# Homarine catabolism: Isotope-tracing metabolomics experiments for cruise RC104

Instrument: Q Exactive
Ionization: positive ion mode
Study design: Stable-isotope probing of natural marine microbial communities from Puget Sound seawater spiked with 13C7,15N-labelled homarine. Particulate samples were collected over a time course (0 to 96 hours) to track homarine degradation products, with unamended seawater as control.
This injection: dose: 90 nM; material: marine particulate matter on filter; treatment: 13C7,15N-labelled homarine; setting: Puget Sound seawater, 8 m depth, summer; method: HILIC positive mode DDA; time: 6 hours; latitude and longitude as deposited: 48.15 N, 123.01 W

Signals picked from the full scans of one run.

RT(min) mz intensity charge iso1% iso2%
10.23 67.0424 3.1e4 - - -
10.23 73.0767 2.8e4 - - -
10.23 169.1063 1.7e4 - - -
10.25 114.0553 6.3e4 - - -
10.25 755.0194 3.4e4 - - -
10.25 187.1442 2.2e4 - - -
10.25 110.0716 1.8e4 - - -
10.27 134.9715 3.5e4 - - -
10.27 95.0496 3.1e4 - - -
10.27 174.1126 2.8e4 - - -
10.27 135.1227 2.5e4 - - -
10.27 73.5325 2.1e4 - - -
10.27 65.0228 2.1e4 - - -
10.27 247.1006 1.7e4 - - -
10.29 60.0582 5.1e4 - - -
10.29 135.1591 3.4e4 - - -
10.29 164.1172 2.4e4 - - -
10.29 87.0446 2.1e4 - - -
10.32 101.0714 5.5e4 - - -
10.34 84.0580 3.1e4 - - -
10.34 201.0870 2.9e4 - - -
10.35 88.0399 3.0e4 - - -
10.35 870.0792 2.9e4 - - -
10.40 195.0106 3.2e4 - - -
10.40 741.0978 2.2e4 - - -
10.40 151.1311 2.1e4 - - -
10.40 178.1226 2.0e4 - - -
10.40 129.1428 2.0e4 - - -
10.40 113.0349 1.3e4 - - -
10.40 580.5571 1.2e4 - - -
10.41 718.0224 4.3e4 - - -
10.41 166.9569 3.7e4 - - -
10.41 289.0410 2.5e4 - - -
10.41 156.9776 1.9e4 - - -
10.41 662.0603 1.8e4 - - -
10.41 115.0869 1.6e4 - - -
10.41 874.5720 1.5e4 - - -
10.41 443.0579 1.4e4 - - -
10.41 242.2226 1.3e4 - - -
10.41 165.0580 1.1e4 - - -
